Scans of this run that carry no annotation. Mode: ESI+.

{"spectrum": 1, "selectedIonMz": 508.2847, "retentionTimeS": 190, "mz": [120.0800, 127.0870, 129.1028, 136.0766, 137.0775, 155.0834, 183.1497, 211.1446, 217.1363, 218.1387, 226.1524, 229.1560, 230.1585, 233.1337, 240.1739, 244.1675, 245.1335, 249.1630, 250.1589, 252.1347, 261.1245, 302.1627, 304.6960, 337.2242, 338.2253, 365.2193, 366.2255, 484.2933], "rel": [129, 115, 75, 532, 86, 290, 224, 48, 288, 47, 68, 999, 180, 130, 85, 442, 157, 153, 48, 214, 87, 62, 68, 456, 100, 285, 54, 82]}

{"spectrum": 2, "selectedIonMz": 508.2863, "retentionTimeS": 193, "mz": [120.0817, 127.0875, 129.1042, 130.0854, 136.0767, 147.1153, 155.0831, 183.1492, 217.1345, 218.1354, 226.1573, 229.1557, 230.1585, 233.1311, 240.1699, 244.1669, 245.1376, 249.1626, 250.1637, 252.1353, 261.1258, 304.6932, 337.2243, 338.2281, 365.2196, 366.2234, 390.1842, 484.2869], "rel": [140, 107, 72, 65, 700, 138, 527, 381, 480, 114, 127, 999, 214, 259, 213, 792, 191, 127, 64, 323, 171, 130, 880, 163, 303, 88, 103, 114]}

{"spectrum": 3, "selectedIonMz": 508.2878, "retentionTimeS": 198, "mz": [120.0827, 127.0890, 129.1035, 136.0768, 147.1144, 155.0822, 183.1505, 184.1544, 217.1355, 218.1388, 226.1564, 233.1305, 240.1721, 244.1677, 245.1393, 252.1367, 253.1382, 261.1265, 302.1604, 304.6960, 305.1935, 337.2251, 338.2282, 365.2205, 366.2236, 399.2063, 454.3009, 484.2939], "rel": [151, 84, 70, 449, 162, 590, 397, 53, 543, 108, 219, 251, 196, 992, 169, 343, 77, 206, 60, 85, 58, 999, 199, 471, 88, 62, 62, 77]}

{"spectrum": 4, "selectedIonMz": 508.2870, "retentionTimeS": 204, "mz": [120.0826, 127.0874, 136.0769, 137.0767, 147.1136, 155.0821, 183.1514, 211.1461, 217.1349, 218.1391, 226.1577, 233.1296, 240.1713, 244.1678, 245.1387, 252.1362, 253.1361, 261.1276, 285.1888, 301.1889, 304.6955, 305.1925, 337.2254, 338.2291, 365.2208, 366.2238, 399.2041, 484.2947], "rel": [150, 73, 387, 57, 132, 432, 199, 72, 639, 112, 179, 389, 144, 991, 192, 363, 92, 190, 53, 55, 116, 60, 999, 172, 462, 76, 113, 155]}

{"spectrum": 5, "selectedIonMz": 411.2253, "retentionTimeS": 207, "mz": [102.0550, 120.0819, 127.0882, 155.0815, 167.0821, 169.1343, 170.1400, 195.0786, 197.1301, 198.1314, 213.0888, 215.1407, 216.1411, 223.0725, 226.1554, 241.0876, 255.1047, 272.1638, 292.1323, 310.2133, 338.1385, 339.1378, 367.2338, 368.2352, 409.2064], "rel": [41, 76, 86, 141, 192, 999, 72, 201, 348, 55, 126, 469, 59, 55, 71, 90, 92, 178, 93, 96, 264, 49, 248, 63, 63]}

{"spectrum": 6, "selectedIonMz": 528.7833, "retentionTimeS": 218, "mz": [127.0879, 141.1051, 155.0845, 169.0989, 173.1259, 183.1495, 186.1270, 187.1246, 197.1302, 201.1242, 217.1317, 219.1329, 226.1526, 243.1371, 256.1307, 284.1272, 285.1273, 300.1558, 337.2268, 369.2104, 370.2107, 397.2091, 398.2137, 468.2901, 496.2746], "rel": [74, 107, 270, 87, 114, 58, 344, 59, 74, 61, 74, 201, 60, 63, 162, 999, 140, 105, 62, 227, 90, 350, 67, 54, 79]}

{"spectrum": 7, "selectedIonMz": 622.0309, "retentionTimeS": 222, "mz": [120.0817, 143.0885, 171.0775, 177.1033, 189.0880, 205.1001, 233.1650, 261.1596, 279.1730, 289.9463, 290.1523, 291.9435, 311.9445, 318.1545, 319.1547, 331.9556, 351.9643, 393.9718, 413.9771, 415.9720, 449.2425, 450.2419, 455.9874, 475.9948, 477.9879, 540.0084, 558.0156, 622.0321], "rel": [58, 29, 76, 20, 23, 22, 35, 25, 53, 38, 25, 22, 20, 101, 29, 35, 20, 51, 35, 28, 66, 24, 28, 42, 70, 163, 61, 999]}

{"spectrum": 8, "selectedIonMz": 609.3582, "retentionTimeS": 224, "mz": [136.0765, 171.0749, 183.1502, 231.1691, 263.1421, 266.1162, 267.1178, 337.2233, 351.2043, 352.2057, 379.1961], "rel": [46, 46, 156, 52, 105, 613, 45, 62, 999, 221, 192]}

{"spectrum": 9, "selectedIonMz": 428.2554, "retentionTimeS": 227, "mz": [153.1044, 169.1340, 171.1159, 181.1018, 197.1301, 198.1335, 199.1104, 200.1153, 236.1425, 263.1402, 264.1426, 270.1829, 279.1711, 280.1693, 281.1708, 296.1979, 297.2024, 298.1795, 299.1802, 300.1895, 352.2246, 360.1912, 369.2502, 370.2534, 379.2346, 395.2632, 397.2448, 398.2476], "rel": [49, 307, 335, 82, 413, 68, 605, 52, 92, 530, 106, 54, 45, 291, 61, 460, 64, 999, 149, 50, 46, 125, 191, 50, 84, 93, 556, 114]}

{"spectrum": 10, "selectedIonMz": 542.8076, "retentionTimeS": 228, "mz": [119.0824, 169.1359, 195.0879, 197.1294, 198.1283, 199.1118, 212.1062, 213.0980, 217.1340, 230.1150, 263.1398, 264.1443, 280.1660, 296.1995, 297.1989, 298.1787, 313.1528, 314.1410, 327.1659, 331.1638, 360.1923, 361.1977, 367.2669, 384.1916, 395.2639, 397.2418, 509.2652, 527.2825], "rel": [73, 166, 30, 229, 32, 57, 47, 33, 30, 292, 999, 166, 70, 251, 31, 119, 46, 39, 27, 138, 525, 91, 40, 29, 43, 61, 32, 39]}

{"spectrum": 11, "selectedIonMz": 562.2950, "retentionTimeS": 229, "mz": [120.0809, 129.1035, 136.0744, 166.0854, 169.1329, 181.1001, 197.1286, 209.0941, 217.1355, 226.1569, 227.1580, 245.1306, 263.1402, 264.1460, 279.1798, 303.1796, 320.1654, 326.1732, 327.1746, 355.2168, 360.1912, 373.2215, 389.2189, 466.2350, 489.2313, 518.2792, 536.2869, 537.2898], "rel": [187, 156, 48, 54, 100, 63, 76, 83, 116, 374, 51, 92, 999, 180, 60, 59, 51, 172, 48, 68, 47, 166, 135, 52, 51, 83, 199, 89]}

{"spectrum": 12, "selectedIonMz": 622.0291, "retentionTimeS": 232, "mz": [120.0809, 183.1516, 189.0877, 211.1456, 233.1656, 261.1555, 263.1396, 269.9406, 287.9518, 289.9483, 290.9288, 309.9556, 318.1799, 319.1841, 329.9581, 331.9544, 351.9695, 373.9633, 393.9724, 413.9762, 415.9721, 455.9874, 475.9947, 477.9883, 540.0052, 541.0020, 558.0143, 622.0306], "rel": [20, 14, 21, 23, 20, 17, 21, 14, 19, 19, 20, 14, 21, 13, 12, 37, 21, 14, 58, 21, 25, 46, 32, 65, 157, 19, 52, 999]}

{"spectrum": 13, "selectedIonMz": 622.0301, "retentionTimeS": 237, "mz": [120.0836, 125.9922, 143.0860, 171.0791, 229.1527, 263.1389, 269.9434, 279.1713, 287.9491, 289.9420, 290.9268, 309.9521, 318.1466, 329.9642, 331.9566, 351.9651, 373.9655, 393.9749, 413.9708, 415.9706, 449.2392, 455.9884, 475.9930, 477.9885, 540.0057, 541.0037, 558.0162, 622.0289], "rel": [17, 13, 13, 27, 18, 15, 19, 21, 19, 23, 13, 17, 18, 12, 34, 25, 15, 51, 31, 30, 21, 22, 33, 73, 159, 14, 45, 999]}

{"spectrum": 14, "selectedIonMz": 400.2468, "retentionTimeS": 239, "mz": [112.0879, 155.0845, 157.1095, 169.1075, 183.1492, 186.1366, 197.1032, 214.1310, 217.1337, 221.1055, 229.1494, 249.1033, 274.1538, 294.1537, 310.1969, 311.1848], "rel": [316, 212, 187, 401, 267, 357, 551, 999, 259, 146, 122, 338, 141, 165, 154, 368]}

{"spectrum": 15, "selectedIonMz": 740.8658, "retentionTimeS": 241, "mz": [120.0823, 129.1021, 166.0877, 167.0841, 181.1016, 185.0951, 197.1312, 209.0944, 217.1353, 218.1380, 226.1567, 227.1539, 233.0975, 245.1310, 261.0962, 263.1417, 264.1446, 326.1779, 340.1398, 371.2104, 374.1748, 389.2205, 392.1842, 489.2417, 588.3027, 633.3400, 714.3843, 715.3868], "rel": [34, 59, 60, 59, 38, 91, 45, 65, 224, 49, 251, 48, 193, 119, 92, 999, 163, 75, 35, 30, 40, 75, 33, 36, 31, 41, 65, 33]}

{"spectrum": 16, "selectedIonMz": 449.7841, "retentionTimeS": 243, "mz": [112.0876, 118.0855, 120.0809, 127.0871, 142.0995, 154.0958, 155.0822, 156.0967, 157.1088, 169.1100, 183.1512, 186.1346, 197.1046, 214.1317, 217.1346, 231.1689, 245.1310, 274.1568, 294.1573, 310.1954, 311.1856, 413.2289, 414.2334, 430.2569, 431.2592, 432.2593, 441.2227, 442.2315], "rel": [137, 36, 44, 53, 113, 38, 123, 46, 76, 246, 134, 84, 248, 348, 115, 96, 43, 37, 64, 43, 94, 298, 78, 999, 244, 46, 130, 49]}

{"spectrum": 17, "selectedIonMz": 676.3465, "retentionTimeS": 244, "mz": [104.0517, 120.0813, 129.1022, 136.0767, 166.0863, 169.1336, 181.0985, 197.1276, 201.1064, 209.0921, 217.1335, 226.1562, 229.1049, 245.1293, 263.1392, 264.1437, 326.1747, 361.2143, 365.6996, 371.2037, 373.2204, 374.1727, 376.1689, 389.2178, 473.2250, 489.2356, 585.3334, 633.3348], "rel": [46, 95, 55, 44, 63, 66, 70, 66, 57, 84, 119, 260, 67, 96, 999, 222, 80, 43, 47, 51, 44, 50, 200, 75, 45, 39, 38, 42]}

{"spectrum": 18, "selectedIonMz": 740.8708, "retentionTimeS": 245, "mz": [120.0777, 129.1047, 166.0863, 167.0806, 169.1381, 181.0974, 185.0932, 197.1307, 209.0909, 217.1335, 218.1345, 226.1546, 229.1556, 233.0965, 234.1006, 245.1303, 261.0966, 263.1388, 264.1451, 265.1477, 326.1785, 360.1894, 365.7000, 389.2195, 489.2367, 588.3020, 633.3346, 714.3773], "rel": [43, 40, 47, 62, 32, 45, 89, 34, 57, 263, 31, 258, 47, 196, 28, 131, 93, 999, 115, 31, 80, 70, 30, 64, 42, 44, 65, 87]}

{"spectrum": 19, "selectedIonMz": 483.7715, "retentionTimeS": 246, "mz": [140.0723, 169.1340, 170.1363, 184.1391, 197.1297, 198.1316, 263.1400, 264.1396, 266.1143, 268.2041, 292.1310, 294.1831, 296.1985, 297.2000, 310.1429, 337.1896, 360.1915, 361.1928, 365.2540, 367.2696, 381.2147, 382.2166, 393.2493, 395.2643, 396.2690, 409.2074, 410.2103, 464.3168], "rel": [114, 619, 63, 72, 617, 89, 999, 181, 88, 48, 113, 108, 809, 125, 276, 51, 476, 71, 70, 105, 209, 63, 146, 302, 94, 294, 48, 50]}

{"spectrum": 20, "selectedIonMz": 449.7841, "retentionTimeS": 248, "mz": [112.0878, 127.0880, 142.0983, 154.0989, 155.0833, 156.0951, 157.1084, 169.1099, 183.1513, 186.1362, 197.1045, 214.1325, 217.1349, 231.1724, 245.1287, 274.1566, 294.1588, 302.1526, 310.1996, 311.1844, 371.2085, 413.2305, 414.2319, 430.2576, 431.2588, 432.2615, 441.2226, 442.2326], "rel": [96, 36, 71, 34, 80, 28, 46, 195, 97, 38, 179, 241, 82, 76, 31, 28, 54, 30, 28, 87, 31, 240, 73, 999, 236, 36, 123, 29]}

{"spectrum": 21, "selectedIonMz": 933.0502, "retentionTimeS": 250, "mz": [263.1400, 310.1384, 360.1926, 361.1958, 362.1975, 381.2209, 409.2098, 459.2582, 480.2815, 508.2771, 509.2740, 607.3488, 898.5574, 899.5632, 900.5554], "rel": [96, 25, 999, 211, 30, 24, 67, 43, 38, 146, 50, 36, 136, 63, 22]}

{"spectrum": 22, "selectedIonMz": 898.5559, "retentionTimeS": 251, "mz": [112.0889, 155.0852, 169.1098, 183.1512, 197.1045, 211.1457, 214.1337, 217.1336, 231.1714, 245.1293, 302.1517, 324.2323, 360.1957, 399.2022, 413.2310, 414.2343, 430.2592, 431.2585, 441.3026, 458.2506, 459.2467, 538.2800, 623.3696, 799.4849, 800.4855, 881.5358, 882.5378, 898.5554], "rel": [75, 36, 108, 105, 116, 158, 31, 42, 45, 39, 31, 50, 44, 32, 129, 23, 81, 24, 80, 46, 31, 27, 63, 51, 30, 69, 31, 999]}

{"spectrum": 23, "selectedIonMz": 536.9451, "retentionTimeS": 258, "mz": [115.0884, 120.0804, 129.1024, 136.0755, 169.1348, 181.1234, 195.1127, 197.1322, 213.1249, 215.1229, 217.1345, 226.1560, 229.1068, 240.1374, 241.1250, 245.1306, 254.1515, 258.1491, 263.1408, 264.1437, 320.1623, 326.1712, 355.2052, 361.2213, 371.1867, 376.1693, 389.2003, 502.2628], "rel": [70, 132, 309, 190, 327, 79, 98, 105, 87, 95, 267, 484, 84, 180, 99, 224, 100, 106, 999, 115, 97, 161, 89, 70, 177, 134, 161, 74]}

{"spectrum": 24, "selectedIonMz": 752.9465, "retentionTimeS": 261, "mz": [126.0584, 169.1317, 183.1465, 195.1119, 197.1282, 211.1467, 263.1404, 264.1431, 296.1983, 298.1783, 308.1996, 360.1921, 361.1965, 362.1971, 409.2459, 459.2506, 522.3317, 537.3032, 638.3526, 751.4297], "rel": [24, 23, 26, 32, 31, 33, 599, 64, 25, 20, 55, 999, 254, 37, 58, 28, 26, 33, 37, 29]}

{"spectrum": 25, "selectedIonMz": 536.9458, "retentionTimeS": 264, "mz": [120.0813, 129.1024, 136.0765, 169.1343, 181.1239, 197.1294, 213.1232, 215.1216, 217.1335, 226.1563, 227.1537, 240.1355, 241.1220, 245.1290, 247.1437, 258.1463, 261.1156, 263.1406, 264.1476, 320.1628, 326.1734, 360.1872, 371.1905, 372.1736, 373.2086, 376.1699, 389.1971, 390.1915], "rel": [179, 319, 162, 271, 90, 120, 72, 78, 304, 405, 63, 197, 61, 210, 54, 95, 61, 999, 162, 56, 173, 50, 82, 55, 62, 72, 102, 76]}

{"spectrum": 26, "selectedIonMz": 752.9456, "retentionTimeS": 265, "mz": [197.1300, 211.1464, 263.1407, 264.1407, 308.1954, 360.1924, 361.1943, 362.1949, 409.2414, 638.3558, 751.4280], "rel": [44, 37, 616, 79, 45, 999, 208, 30, 56, 51, 34]}

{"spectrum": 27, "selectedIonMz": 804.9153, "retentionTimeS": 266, "mz": [120.0842, 129.1014, 166.0856, 169.1345, 197.1296, 209.0968, 217.1335, 226.1537, 240.1350, 241.1197, 258.1479, 263.1409, 264.1418, 326.1726, 371.1822, 372.1577, 374.1709, 389.1888, 489.2304, 633.3211, 634.3249, 673.8510], "rel": [53, 52, 89, 47, 54, 89, 80, 103, 104, 48, 69, 999, 228, 88, 83, 51, 51, 145, 42, 95, 39, 42]}

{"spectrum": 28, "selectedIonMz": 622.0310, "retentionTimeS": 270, "mz": [125.9927, 245.9412, 269.9396, 274.9356, 287.9550, 289.9484, 290.9305, 291.9412, 311.9529, 329.9608, 331.9558, 333.9550, 351.9648, 371.9651, 373.9704, 391.9834, 393.9716, 395.9739, 411.9862, 413.9792, 415.9715, 455.9899, 475.9972, 477.9893, 540.0085, 541.0118, 558.0189, 622.0319], "rel": [17, 16, 15, 22, 16, 15, 23, 15, 12, 14, 31, 18, 32, 16, 13, 13, 56, 15, 12, 27, 34, 34, 51, 65, 184, 18, 58, 999]}

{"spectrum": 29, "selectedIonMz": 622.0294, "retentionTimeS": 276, "mz": [125.9891, 204.9736, 267.9427, 269.9422, 274.9322, 287.9462, 289.9488, 290.9312, 309.9552, 311.9542, 329.9630, 331.9553, 349.9612, 351.9633, 352.9539, 353.9545, 373.9676, 393.9711, 413.9799, 415.9757, 455.9855, 457.9800, 475.9937, 477.9883, 540.0071, 541.0002, 558.0200, 622.0292], "rel": [12, 15, 20, 15, 12, 16, 20, 13, 11, 12, 14, 37, 13, 27, 12, 15, 16, 47, 23, 38, 39, 18, 48, 70, 162, 31, 62, 999]}

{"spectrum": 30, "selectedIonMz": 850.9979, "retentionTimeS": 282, "mz": [169.1349, 183.1504, 197.1269, 211.1462, 231.1726, 232.1755, 310.2084, 324.2338, 325.2354, 338.1367, 339.1407, 367.2329, 409.2119, 410.2135, 437.2038, 438.2087, 441.3127, 442.3177, 461.2723, 496.8132, 508.7760, 510.8115, 517.8104, 550.2900, 551.2936, 607.3065, 616.3751, 683.4011], "rel": [570, 160, 97, 277, 496, 70, 67, 144, 73, 394, 111, 117, 615, 125, 999, 207, 365, 105, 68, 72, 67, 176, 67, 171, 100, 85, 77, 69]}

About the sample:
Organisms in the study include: Xanthomonas retroflexus, Paenibacillus amylolyticus
Mass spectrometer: microTOF LC
Preparation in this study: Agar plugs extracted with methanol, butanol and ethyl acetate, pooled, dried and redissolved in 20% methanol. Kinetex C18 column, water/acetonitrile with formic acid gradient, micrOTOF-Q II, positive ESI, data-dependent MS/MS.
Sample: medium: 50% tryptic soy agar; extract: pooled methanol, butanol and ethyl acetate; time: 48 h
Dataset: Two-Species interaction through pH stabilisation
